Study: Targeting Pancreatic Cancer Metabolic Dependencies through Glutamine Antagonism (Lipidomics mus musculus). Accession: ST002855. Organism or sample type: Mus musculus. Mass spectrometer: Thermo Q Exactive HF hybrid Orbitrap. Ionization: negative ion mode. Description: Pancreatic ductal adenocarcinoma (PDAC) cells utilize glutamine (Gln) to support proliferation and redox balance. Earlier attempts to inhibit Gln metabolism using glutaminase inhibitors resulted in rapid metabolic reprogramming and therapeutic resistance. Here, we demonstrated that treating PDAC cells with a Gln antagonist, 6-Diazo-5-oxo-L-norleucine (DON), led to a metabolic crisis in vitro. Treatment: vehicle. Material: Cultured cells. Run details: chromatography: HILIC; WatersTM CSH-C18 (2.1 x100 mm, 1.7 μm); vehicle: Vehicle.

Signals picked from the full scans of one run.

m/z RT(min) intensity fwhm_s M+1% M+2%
357.283 13.95 1.9e4 23 - -
383.175 13.95 1.3e4 18 - -
844.173 13.97 5.5e4 7 - -
1002.598 13.97 4.9e4 9 - -
1040.827 13.97 4.8e4 7 - -
672.416 13.97 4.6e4 47 70 -
1068.858 13.97 4.3e4 7 - -
880.608 13.97 3.2e4 13 - -
435.315 13.97 3.2e4 18 - -
879.631 13.97 3.0e4 6 - -
659.548 13.97 3.0e4 25 57 -
609.474 13.97 3.0e4 9 - -
920.641 13.97 2.4e4 6 - -
882.623 13.97 2.2e4 10 - -
459.327 13.97 2.0e4 34 - -
1076.601 13.97 2.0e4 7 - -
696.427 13.97 1.7e4 44 - -
911.620 13.97 1.2e4 7 - -
413.144 14.00 4.7e4 73 - -
658.400 14.00 3.7e4 18 - -
498.308 14.00 1.7e4 48 - -
539.504 14.00 1.2e4 11 - -
915.598 14.02 5.4e4 6 - -
783.536 14.02 3.3e4 4 - -
936.632 14.02 3.2e4 4 - -
441.253 14.02 2.7e4 20 - -
727.530 14.02 2.2e4 13 - -
409.245 14.05 2.5e4 81 - -
898.616 14.05 2.3e4 7 - -
676.392 14.05 2.0e4 24 - -
419.239 14.07 3.4e4 72 - -
807.538 14.07 2.0e4 8 - -
483.327 14.09 3.0e4 67 - -
952.627 14.09 2.6e4 9 - -
938.612 14.09 1.3e4 11 - -
880.530 14.11 6.7e4 5 - -
784.512 14.11 4.9e4 5 - -
779.520 14.11 3.6e4 5 - -
866.515 14.11 3.4e4 5 - -
904.666 14.11 3.0e4 5 45 -
867.660 14.11 2.8e4 11 - -
633.343 14.11 2.1e4 20 - -
747.430 14.11 2.0e4 18 - -
649.374 14.11 1.2e4 14 - -
850.520 14.11 1.1e4 12 - -
567.391 14.11 9.9e3 18 - -
409.291 14.11 9.2e3 15 - -
650.368 14.11 9.0e3 14 - -
856.608 14.14 6.2e4 9 67 -
764.561 14.14 4.1e4 7 77 -
832.548 14.14 3.1e4 7 - -
622.542 14.14 2.7e4 7 - -
883.505 14.14 2.3e4 7 - -
482.333 14.14 2.0e4 46 - -
501.242 14.14 1.7e4 16 - -
472.240 14.14 1.6e4 15 - -
560.248 14.14 1.6e4 10 - -
387.026 14.14 1.4e4 21 - -
466.328 14.14 1.2e4 15 - -
554.370 14.14 9.8e3 14 - -
374.992 14.14 9.6e3 17 - -
505.171 14.14 7.5e3 10 - -
957.609 14.14 7.1e3 11 - -
805.536 14.16 6.3e4 7 - -
675.390 14.16 5.5e4 21 - -
463.346 14.16 3.0e4 51 - -
874.558 14.16 2.8e4 6 - -
900.530 14.16 2.6e4 6 - -
882.501 14.16 2.3e4 6 - -
823.617 14.16 1.7e4 16 - -
709.531 14.16 1.7e4 18 - -
1048.796 14.16 1.6e4 8 - -
753.547 14.16 1.6e4 14 - -
466.302 14.16 1.5e4 18 - -
982.534 14.16 1.5e4 6 - -
886.484 14.16 1.3e4 6 - -
658.367 14.16 1.3e4 16 - -
586.327 14.16 1.2e4 18 - -
477.344 14.16 1.2e4 28 - -
420.242 14.16 1.2e4 15 - -
582.402 14.16 1.0e4 15 - -
539.337 14.16 9.6e3 11 - -
509.147 14.16 8.9e3 14 - -
351.084 14.16 8.1e3 12 - -
892.531 14.19 5.0e4 7 - -
909.521 14.19 2.5e4 4 - -
445.222 14.19 2.2e4 15 - -
702.509 14.19 1.8e4 20 - -
988.550 14.19 1.7e4 6 - -
974.533 14.19 1.7e4 7 - -
561.304 14.19 1.6e4 17 - -
789.477 14.19 1.4e4 16 - -
681.509 14.19 1.4e4 17 - -
803.502 14.19 1.3e4 7 - -
353.003 14.19 9.4e3 12 - -
506.148 14.19 7.8e3 10 - -
559.308 14.19 7.4e3 11 - -
534.284 14.19 6.5e3 10 - -
481.331 14.21 6.5e4 67 - -
858.585 14.21 5.1e4 7 - -
808.547 14.21 4.7e4 8 46 -
433.255 14.21 2.5e4 50 32 -
381.166 14.21 1.6e4 19 - -
561.487 14.21 8.1e3 15 - -
910.617 14.23 5.2e4 11 63 -
366.270 14.23 5.0e4 60 - -
447.270 14.23 4.2e4 28 - -
695.504 14.23 3.4e4 7 - -
897.604 14.23 1.8e4 8 - -
529.273 14.23 1.5e4 18 - -
913.592 14.23 9.4e3 5 - -
840.613 14.25 5.4e4 10 70 -
619.554 14.25 3.7e4 5 - -
936.632 14.25 3.6e4 7 59 -
922.617 14.25 2.9e4 5 - -
535.521 14.25 2.6e4 7 - -
515.258 14.25 1.6e4 18 - -
650.509 14.25 1.3e4 10 - -
700.414 14.25 1.3e4 12 - -
367.150 14.25 1.1e4 16 - -
978.605 14.25 1.1e4 5 - -
621.474 14.25 9.7e3 11 - -
764.561 14.28 5.5e4 7 - -
887.576 14.28 3.1e4 5 - -
953.630 14.28 2.0e4 6 - -
861.560 14.28 1.4e4 5 - -
1109.705 14.28 1.4e4 7 - -
352.978 14.28 9.2e3 7 - -
892.683 14.28 8.8e3 7 - -
914.612 14.30 4.2e4 7 - -
896.601 14.30 2.7e4 10 - -
838.559 14.30 2.4e4 8 - -
611.490 14.30 1.5e4 9 - -
855.587 14.30 1.4e4 15 - -
855.660 14.32 6.6e4 4 - -
614.537 14.32 6.2e4 6 - -
629.555 14.32 2.2e4 10 - -
660.556 14.32 1.7e4 7 - -
945.578 14.32 1.6e4 7 - -
534.409 14.32 1.2e4 13 - -
1135.719 14.35 3.3e4 13 75 -
1161.735 14.35 1.6e4 10 - -
931.563 14.35 1.3e4 9 - -
494.359 14.35 1.2e4 16 - -
481.426 14.35 1.2e4 10 - -
726.481 14.35 1.2e4 13 - -
1028.864 14.37 5.0e4 10 90 -
842.559 14.37 4.5e4 6 - -
1000.832 14.37 4.5e4 6 - -
858.586 14.37 4.4e4 7 - -
940.589 14.37 4.2e4 9 - -
1036.607 14.37 3.1e4 6 - -
875.575 14.37 3.1e4 7 - -
862.527 14.37 3.0e4 4 58 -
407.283 14.37 2.6e4 10 - -
373.314 14.37 2.5e4 10 - -
447.350 14.37 2.5e4 18 - -
655.392 14.37 2.1e4 29 - -
948.586 14.37 2.0e4 6 - -
605.479 14.37 1.9e4 13 - -
519.390 14.37 1.6e4 18 - -
353.216 14.37 1.4e4 28 - -
432.953 14.37 1.4e4 7 - -
505.577 14.37 8.3e3 22 - -
804.198 14.39 4.0e4 7 - -
641.446 14.39 3.3e4 10 - -
848.639 14.39 3.2e4 6 - -
353.342 14.39 2.8e4 14 - -
902.590 14.39 2.8e4 7 - -
521.370 14.39 2.4e4 15 - -
957.579 14.39 2.3e4 7 - -
382.377 14.39 2.3e4 16 - -
944.575 14.39 2.2e4 7 - -
637.505 14.39 2.2e4 11 - -
651.913 14.39 2.2e4 14 - -
537.365 14.39 2.1e4 14 - -
843.632 14.39 2.0e4 17 - -
494.222 14.39 2.0e4 40 - -
453.304 14.39 1.7e4 15 - -
686.431 14.39 1.7e4 18 - -
570.348 14.39 1.6e4 15 - -
370.169 14.39 1.5e4 21 - -
441.287 14.39 1.1e4 15 - -
383.175 14.39 8.2e3 22 - -
858.563 14.42 6.5e4 7 - -
744.455 14.42 4.0e4 30 - -
866.629 14.42 3.3e4 6 - -
848.556 14.42 3.2e4 7 - -
936.632 14.42 3.0e4 6 - -
971.595 14.42 2.2e4 9 - -
730.440 14.42 2.1e4 25 - -
378.154 14.42 9.1e3 21 - -
915.607 14.44 5.5e4 7 40 -
610.542 14.44 5.3e4 8 - -
980.620 14.44 5.1e4 6 74 -
994.636 14.44 4.4e4 7 - -
888.588 14.44 4.0e4 8 - -
988.618 14.44 2.6e4 7 - -
891.558 14.44 2.0e4 10 - -
680.568 14.44 1.1e4 13 - -
614.520 14.47 3.3e4 8 - -
850.558 14.47 1.6e4 15 - -
850.520 14.49 6.1e4 7 - -
687.534 14.49 4.0e4 8 35 -
840.491 14.49 3.6e4 6 - -
649.505 14.49 2.9e4 11 - -
867.511 14.49 2.9e4 6 - -
472.240 14.49 2.2e4 11 - -
1032.802 14.49 2.0e4 6 - -
798.529 14.49 1.0e4 10 - -
421.203 14.49 9.9e3 10 - -
675.390 14.51 5.2e4 21 40 -
813.544 14.51 4.2e4 6 - -
856.609 14.51 3.2e4 6 - -
1452.079 14.51 2.2e4 4 - -
836.529 14.51 1.9e4 7 - -
903.635 14.51 1.4e4 8 - -
884.534 14.51 1.3e4 7 - -
811.522 14.53 5.4e4 10 42 -
858.563 14.53 5.2e4 6 43 -
659.548 14.53 4.1e4 6 - -
890.552 14.53 3.3e4 8 - -
794.533 14.53 3.2e4 8 51 -
764.560 14.53 2.9e4 7 - -
789.542 14.53 2.0e4 8 - -
844.550 14.53 1.5e4 13 - -
506.148 14.53 1.1e4 19 - -
515.258 14.53 9.0e3 8 - -
784.505 14.56 3.8e4 7 - -
876.536 14.56 2.3e4 6 - -
358.995 14.56 1.5e4 35 - -
445.221 14.56 1.3e4 8 - -
434.981 14.56 8.3e3 7 - -
824.618 14.58 1.0e4 20 - -
367.150 14.58 9.3e3 8 - -
852.536 14.61 6.0e4 6 50 -
860.534 14.61 4.8e4 6 - -
858.651 14.61 3.6e4 14 - -
881.607 14.61 6.7e3 11 - -
892.566 14.63 6.6e4 8 59 -
803.629 14.63 6.4e4 6 - -
796.547 14.63 5.5e4 8 35 -
842.629 14.63 4.4e4 8 - -
878.550 14.63 3.2e4 6 52 -
837.538 14.63 3.2e4 12 - -
558.329 14.63 1.9e4 30 - -
412.216 14.63 1.6e4 11 - -
374.992 14.63 1.1e4 21 - -
649.553 14.63 9.7e3 20 - -
696.427 14.63 9.1e3 16 - -
435.332 14.63 8.6e3 15 - -
539.337 14.63 7.8e3 13 - -
904.582 14.66 6.6e4 6 49 -
1010.630 14.66 6.4e4 7 62 -
875.614 14.66 6.2e4 7 58 -
766.576 14.66 5.9e4 6 55 -
791.557 14.66 5.0e4 8 46 -
786.520 14.66 4.2e4 8 - -
745.458 14.66 2.3e4 31 39 -
739.443 14.66 2.1e4 26 - -
684.434 14.66 2.0e4 35 67 -
465.333 14.66 2.0e4 9 - -
957.616 14.66 1.9e4 10 - -
561.304 14.66 1.8e4 29 - -
505.172 14.66 1.3e4 10 - -
370.169 14.66 1.2e4 24 - -
570.347 14.66 1.1e4 16 - -
933.727 14.66 1.1e4 7 - -
595.371 14.66 1.0e4 19 - -
465.170 14.66 9.8e3 16 - -
850.558 14.69 5.3e4 6 - -
940.627 14.69 4.9e4 6 - -
937.664 14.69 4.1e4 6 - -
922.655 14.69 3.4e4 4 - -
1004.613 14.69 2.9e4 6 - -
848.596 14.69 2.6e4 6 - -
795.640 14.69 1.7e4 6 - -
930.605 14.69 1.4e4 6 - -
508.384 14.69 1.4e4 14 - -
391.150 14.69 1.2e4 17 - -
1036.647 14.69 1.1e4 9 - -
1163.751 14.71 5.1e4 11 79 -
601.461 14.71 4.8e4 6 - -
993.651 14.71 1.8e4 13 - -
911.648 14.73 4.4e4 7 - -
715.549 14.73 3.9e4 7 - -
802.577 14.73 2.2e4 9 - -
687.521 14.73 1.7e4 5 - -
720.411 14.73 9.8e3 27 - -
1186.737 14.73 8.9e3 6 - -
654.496 14.75 4.3e4 6 - -
938.646 14.75 1.4e4 5 - -
383.175 14.75 7.3e3 13 - -
627.477 14.78 5.1e4 6 57 -
776.561 14.78 4.1e4 5 58 -
844.644 14.78 4.0e4 9 51 -
900.632 14.78 2.9e4 6 61 -
1173.292 14.78 2.5e4 5 - -
794.586 14.78 1.9e4 5 - -
690.545 14.78 1.2e4 12 - -
701.416 14.78 6.9e3 5 - -
1190.281 14.80 6.5e4 5 112 -
882.660 14.80 6.1e4 5 67 -
1194.279 14.80 2.7e4 5 - -
1175.291 14.80 2.3e4 5 - -
834.625 14.80 2.1e4 5 - -
868.643 14.80 1.4e4 13 - -
1189.767 14.80 1.2e4 11 - -
375.985 14.80 7.2e3 29 - -
740.561 14.82 6.4e4 7 45 -
702.508 14.82 2.3e4 25 54 -
884.640 14.82 1.6e4 21 - -
881.647 14.82 1.1e4 9 - -
422.214 14.82 9.0e3 29 - -
822.564 14.82 8.3e3 12 - -
858.563 14.82 7.8e3 5 - -
894.546 14.84 5.9e4 6 52 -
820.587 14.84 5.5e4 6 - -
854.629 14.84 4.5e4 6 - -
852.574 14.84 3.2e4 6 36 -
887.493 14.84 3.0e4 4 - -
747.430 14.84 2.4e4 53 59 -
670.574 14.84 1.3e4 8 - -
755.547 14.84 9.3e3 17 - -
509.174 14.84 8.0e3 13 - -
867.635 14.84 7.1e3 12 - -
484.331 14.84 7.0e3 17 - -
503.149 14.84 6.7e3 16 - -
843.632 14.86 5.4e4 6 - -
870.624 14.86 4.2e4 8 59 -
902.545 14.86 4.0e4 6 - -
782.571 14.86 3.4e4 6 - -
834.564 14.86 2.9e4 7 - -
914.511 14.86 2.0e4 6 - -
445.222 14.86 1.7e4 94 - -
927.679 14.86 1.5e4 9 - -
405.268 14.86 1.1e4 32 - -
1190.770 14.86 1.1e4 9 - -
447.218 14.86 9.9e3 28 - -
936.702 14.86 9.4e3 15 - -
788.546 14.86 8.7e3 12 - -
586.328 14.86 8.4e3 8 - -
414.147 14.86 8.1e3 9 - -
410.162 14.86 8.1e3 30 - -
613.397 14.86 8.0e3 18 - -
416.954 14.86 6.5e3 11 - -
663.522 14.89 3.0e4 7 36 -
866.590 14.89 2.1e4 5 - -
681.527 14.89 2.1e4 8 - -
822.636 14.89 1.2e4 9 - -
426.982 14.89 1.2e4 29 - -
555.214 14.89 6.8e3 17 - -
381.113 14.89 6.5e3 20 - -
622.542 14.91 2.2e4 7 48 -
625.517 14.91 2.0e4 4 - -
906.660 14.91 1.7e4 5 46 -
395.194 14.91 9.8e3 21 - -
608.527 14.91 8.2e3 9 - -
423.226 14.91 6.7e3 29 - -
649.374 14.91 6.6e3 16 - -
939.680 14.93 5.5e4 5 52 -
866.674 14.93 4.9e4 6 55 -
889.703 14.93 3.8e4 5 45 -
650.574 14.93 3.8e4 5 - -
842.629 14.93 3.4e4 8 - -
662.574 14.93 3.1e4 5 - -
626.529 14.93 3.0e4 5 - -
869.648 14.93 2.1e4 9 58 -
953.695 14.93 1.3e4 5 64 -
636.558 14.93 1.2e4 7 - -
852.658 14.93 7.7e3 6 - -
836.579 14.95 3.7e4 6 61 -
839.555 14.95 1.8e4 5 - -
1021.683 14.95 1.6e4 8 - -
938.649 14.95 1.3e4 9 - -
695.548 14.95 7.1e3 27 - -
448.274 14.95 6.7e3 28 - -
742.577 14.97 4.8e4 11 40 -
886.655 14.97 3.5e4 6 41 -
683.526 14.97 3.2e4 5 52 -
798.565 14.97 2.4e4 6 60 -
782.599 14.97 2.3e4 13 - -
898.617 14.97 2.2e4 6 54 -
913.664 14.97 2.1e4 6 - -
796.584 14.97 1.4e4 8 - -
924.671 14.97 1.3e4 8 - -
697.562 14.97 8.3e3 12 - -
860.640 15.00 5.9e4 8 65 18
912.633 15.00 5.3e4 6 54 -
833.604 15.00 3.1e4 5 - -
806.585 15.00 2.8e4 5 51 -
860.580 15.00 1.9e4 8 - -
1024.239 15.00 7.6e3 6 - -
705.579 15.02 4.3e4 9 46 -
883.692 15.02 2.0e4 6 - -
702.604 15.02 1.9e4 13 36 -
834.565 15.04 3.6e4 5 - -
689.537 15.04 1.9e4 6 - -
487.227 15.04 1.3e4 32 - -
867.562 15.04 1.1e4 5 - -
